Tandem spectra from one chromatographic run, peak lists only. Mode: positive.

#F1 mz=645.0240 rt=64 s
strong (>30%): 206.056 245.915 284.080 320.965 364.963 377.977 378.160 381.031 420.707 457.132 483.217 499.175 509.091 546.857

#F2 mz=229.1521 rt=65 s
strong (>30%): 86.095 116.069
medium (5-30%): 97.074 117.056 120.969 141.954 166.111 181.965 187.956 188.005 193.087 204.970 222.058 223.985

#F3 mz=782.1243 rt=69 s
strong (>30%): 144.081 161.107 622.028
medium (5-30%): 162.102 163.057 251.919 309.947 340.184 491.294 505.919 522.982 580.370 633.313 663.980

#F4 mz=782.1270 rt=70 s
strong (>30%): 144.080 161.109
medium (5-30%): 145.085 161.068 162.112 622.030 644.012
weak (<5%): 267.077 332.003 346.082 348.337 402.481 471.442 627.842

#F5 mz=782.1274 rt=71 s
strong (>30%): 144.081 161.108 622.030
medium (5-30%): 145.087 162.108 349.899 540.016 621.986 623.031 644.022 705.986
weak (<5%): 142.970 566.445 692.319

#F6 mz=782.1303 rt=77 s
strong (>30%): 144.080 161.108
medium (5-30%): 145.084 162.110 622.028
weak (<5%): 143.075 623.024

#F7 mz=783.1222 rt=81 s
strong (>30%): 144.081 161.108
medium (5-30%): 145.085 162.112 622.028
weak (<5%): 161.084 479.057 480.869 614.962 622.788 623.033 675.996

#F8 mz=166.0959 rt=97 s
strong (>30%): 84.959
medium (5-30%): 81.067 120.980 124.087 125.989 138.028 141.069 143.998 151.026 162.009 166.096

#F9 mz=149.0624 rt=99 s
strong (>30%): 149.060
medium (5-30%): 122.021 130.086 131.062 131.995 132.020 140.992

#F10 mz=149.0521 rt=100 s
strong (>30%): 77.027

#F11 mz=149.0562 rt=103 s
strong (>30%): 149.060
medium (5-30%): 105.033 135.003 138.006 138.030 139.049
weak (<5%): 79.014 128.020 130.010

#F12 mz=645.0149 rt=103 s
strong (>30%): 149.059 376.942 404.480 424.521 447.442 482.048 508.092 516.961 562.650 622.037 645.015
medium (5-30%): 358.007 475.707 516.107

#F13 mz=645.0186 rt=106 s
strong (>30%): 622.037 645.016
medium (5-30%): 167.986 228.905 328.386 425.006 458.990 467.923 508.686 550.430 553.019 603.030 604.034 606.487

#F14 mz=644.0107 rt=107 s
strong (>30%): 644.012
medium (5-30%): 252.053 602.027 641.002
weak (<5%): 83.021 258.107 334.081 334.996 336.916 462.027 474.416 512.823 546.218 640.456

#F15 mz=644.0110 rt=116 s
strong (>30%): 644.010
medium (5-30%): 327.087 338.110 362.336 390.810 584.663 600.742 602.042 640.998 641.845
weak (<5%): 313.811 413.954 417.227 619.049

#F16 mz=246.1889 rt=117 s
strong (>30%): 86.096
medium (5-30%): 132.101 159.001 162.010 163.153 177.017 182.995 194.033 204.972 219.982 223.942 243.924 246.185
weak (<5%): 143.071

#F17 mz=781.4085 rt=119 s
strong (>30%): 187.109 781.416
medium (5-30%): 155.079 163.066 176.026 188.108 206.136 229.116 333.328 345.128 355.194 380.436 461.426 553.301

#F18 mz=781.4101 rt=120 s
strong (>30%): 187.111 781.403
medium (5-30%): 181.099 258.149 279.157 355.198 367.200 368.201 427.225 452.531 553.307 629.371 644.017 659.058

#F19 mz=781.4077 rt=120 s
strong (>30%): 187.108 781.408
medium (5-30%): 141.103 157.082 171.112 199.105 229.120 355.195 367.196 527.615 553.295
weak (<5%): 355.228 554.284 622.034

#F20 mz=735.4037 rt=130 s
strong (>30%): 274.139 371.194 735.399
medium (5-30%): 141.103 171.106 266.129 266.155 275.144 337.222 365.061 365.216 442.000 462.273 477.223

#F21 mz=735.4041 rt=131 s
strong (>30%): 274.142 371.191 735.410
medium (5-30%): 113.931 169.094 177.087 195.115 197.130 238.155 243.147 266.145 337.232 543.449 664.364

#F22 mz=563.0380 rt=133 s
strong (>30%): 293.015
medium (5-30%): 227.054 271.032 294.013 295.017 299.021 311.023 345.001 363.018 364.950 382.667 384.380 466.272 471.971

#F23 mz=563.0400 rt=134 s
strong (>30%): 293.016
medium (5-30%): 111.113 245.109 271.036 295.016 311.021 341.160 344.997 357.245 425.198 468.048 527.287 560.310
weak (<5%): 487.495

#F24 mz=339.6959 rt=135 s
strong (>30%): 338.106
medium (5-30%): 110.070 133.971 175.112 195.037 197.127 217.123 219.022 252.113 280.165 310.716 314.172 330.661 337.088

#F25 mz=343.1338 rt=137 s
strong (>30%): 343.129
medium (5-30%): 163.077 213.067
weak (<5%): 143.124 176.065 223.993 269.063 280.125 281.079 304.149 305.053 305.158 309.079 325.123

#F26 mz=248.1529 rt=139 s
strong (>30%): 225.095 229.202 248.152
medium (5-30%): 119.052 147.049 155.117 156.123 163.042 192.909 203.223 210.068 224.038 226.066 226.098

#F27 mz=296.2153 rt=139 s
strong (>30%): 296.215
medium (5-30%): 81.072 116.104 124.112 133.102 158.108 161.134 169.079 209.154 232.101 253.161 261.930 277.215 286.092

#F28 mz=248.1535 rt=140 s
strong (>30%): 155.117 225.092 229.203 248.152
medium (5-30%): 84.078 91.052 119.051 129.136 131.048 156.124 210.067 212.177 226.091 227.146

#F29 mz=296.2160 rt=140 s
strong (>30%): 296.217
medium (5-30%): 85.064 101.097 116.066 158.115 159.117 166.089 191.091 263.018 270.124 286.088
weak (<5%): 123.080 186.146 186.872

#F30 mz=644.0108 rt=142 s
strong (>30%): 644.011
medium (5-30%): 186.069 190.088 199.114 215.144 216.150 244.106 376.023 430.986 440.998 517.991 562.205 641.001 641.346

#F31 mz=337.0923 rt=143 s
strong (>30%): 131.070 143.120
medium (5-30%): 82.073 112.041 132.098 188.080 215.859 233.108 237.121 259.021 259.108 261.044 261.159 305.056

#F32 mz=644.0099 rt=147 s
strong (>30%): 644.012
medium (5-30%): 183.146 203.102 204.086 254.121 379.051 423.110 432.682 495.048 529.902 530.606 539.167 602.005 641.007

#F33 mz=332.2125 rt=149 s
strong (>30%): 149.058 153.095 173.129 201.124
medium (5-30%): 85.026 86.097 132.100 136.078 144.105 155.011 196.043 215.127 289.966 291.051

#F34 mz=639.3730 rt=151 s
strong (>30%): 213.124
medium (5-30%): 86.094 147.080 215.027 253.153 264.129 314.171 315.105 354.266 365.037 377.019 420.667 459.178 639.371

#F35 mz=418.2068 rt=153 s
strong (>30%): 236.131 253.153 418.212
medium (5-30%): 123.048 129.103 136.076 165.055 235.024 235.139 237.126 254.133 276.037 319.041 355.897

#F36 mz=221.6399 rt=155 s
strong (>30%): 107.049 206.119
medium (5-30%): 108.050 121.067 135.040 149.062
weak (<5%): 87.099 160.077 206.083

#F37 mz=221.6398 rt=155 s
strong (>30%): 107.048 206.118
medium (5-30%): 149.059
weak (<5%): 83.084 170.171

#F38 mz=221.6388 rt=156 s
strong (>30%): 107.049 206.116
medium (5-30%): 77.038 82.074 108.053 121.064 207.125
weak (<5%): 75.091 96.078 124.077 199.063 200.029 205.132 216.973

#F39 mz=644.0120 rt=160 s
strong (>30%): 644.013
medium (5-30%): 159.120 229.987 368.140 422.871 434.022 468.676 488.212 500.748 505.669 522.625 549.484 554.284 642.321

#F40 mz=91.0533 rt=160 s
strong (>30%): 91.053
medium (5-30%): 88.025

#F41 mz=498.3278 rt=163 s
strong (>30%): 137.059 169.096 169.132 215.025 235.145 236.129 268.163 299.170 302.212 306.230 340.669 384.694 434.440 495.294

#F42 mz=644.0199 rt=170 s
strong (>30%): 644.011
medium (5-30%): 84.045 149.062 181.084 196.148 203.083 203.106 313.190 347.895 398.976 413.141 465.384 640.997 642.392

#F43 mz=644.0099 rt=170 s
strong (>30%): 644.012
medium (5-30%): 181.051 199.112 213.126 225.010 228.056 312.057 331.207 367.901 386.896 456.300 472.979 518.092 641.499

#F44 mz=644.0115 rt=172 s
strong (>30%): 644.011
medium (5-30%): 155.026 156.102 223.151 268.113 271.870 315.123 330.152 351.143 384.060 407.034 461.166 517.497 555.153

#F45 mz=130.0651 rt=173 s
strong (>30%): 130.063
medium (5-30%): 97.004 103.053 111.054 122.015 124.977

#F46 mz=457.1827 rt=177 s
strong (>30%): 332.098
medium (5-30%): 129.102 136.080 173.128 228.073 229.066 314.092 333.098
weak (<5%): 158.066 164.071 196.055 334.099 416.226 450.257

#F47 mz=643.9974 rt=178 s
strong (>30%): 120.080 203.135 271.065 312.126 369.225 411.085 452.125 508.803 520.711 527.604 549.181 581.514 602.023 640.990

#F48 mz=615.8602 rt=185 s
strong (>30%): 199.108 226.156 229.154 245.937 247.934 248.917 331.961 393.964 413.986 493.286 493.795 494.289 606.835 607.334

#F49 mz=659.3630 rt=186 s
strong (>30%): 229.155 659.356
medium (5-30%): 226.157 230.161 333.137 485.179
weak (<5%): 227.747 228.102 256.964 478.879 494.289 547.342 587.403 622.028

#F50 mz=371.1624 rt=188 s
strong (>30%): 371.159
medium (5-30%): 86.100 89.057 175.118 184.063 197.021 240.171 241.098 242.094 276.129 311.950 329.182 336.199 353.175

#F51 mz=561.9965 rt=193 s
strong (>30%): 189.086 498.303
medium (5-30%): 169.133 187.092 197.133 215.139 275.041 303.186 455.283 464.873 498.964 499.306 555.304 560.315

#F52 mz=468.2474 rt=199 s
strong (>30%): 211.124 344.167 465.207 468.251
medium (5-30%): 122.093 145.100 221.089 225.143 271.146 285.171 286.162 305.252 343.166 345.176

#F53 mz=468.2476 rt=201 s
strong (>30%): 344.177 468.254
medium (5-30%): 109.100 120.082 147.120 223.140 250.133 285.158 287.163 304.042 343.170 345.175 393.153 465.243

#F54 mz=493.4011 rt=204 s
strong (>30%): 493.403
medium (5-30%): 89.072 144.050 157.122 168.141 255.125 257.188 345.129 373.183 389.896 445.085 457.377 458.037 475.400

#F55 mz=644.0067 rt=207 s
strong (>30%): 644.007
medium (5-30%): 136.073 211.112 214.984 229.154 263.015 334.208 370.896 481.668 482.171 523.881 641.004 641.328 641.884

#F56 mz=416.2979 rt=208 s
strong (>30%): 416.299
medium (5-30%): 88.038 125.031 130.066 155.091 179.045 181.124 188.026 235.125 266.905 294.134 303.169 321.059 331.208

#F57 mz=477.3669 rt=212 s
strong (>30%): 477.373
medium (5-30%): 93.066 169.100 239.142 305.059 334.087 334.257 339.147 342.913 375.363 381.190 418.193 442.330 459.346

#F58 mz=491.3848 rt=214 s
strong (>30%): 491.385
medium (5-30%): 154.019 163.050 199.147 236.955 285.129 358.075 411.711 419.431 421.323 435.310 443.937 473.368 488.329

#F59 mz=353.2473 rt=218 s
strong (>30%): 353.252
medium (5-30%): 85.102 145.104 180.928 195.116 212.158 226.175 239.178 252.183 252.207 257.163 308.137 329.161 335.224

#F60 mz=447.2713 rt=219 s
strong (>30%): 447.272
medium (5-30%): 85.060 133.086 144.102 151.115 184.105 199.144 210.116 223.063 310.079 353.161 372.187 390.031 431.114

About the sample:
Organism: Homo sapiens
Mass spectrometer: impact
Method: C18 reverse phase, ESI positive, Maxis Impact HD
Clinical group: healthy
Time: day 12
Extract: ethanol-water (9:1)
Material: feces
Title: Malawi Legume Study
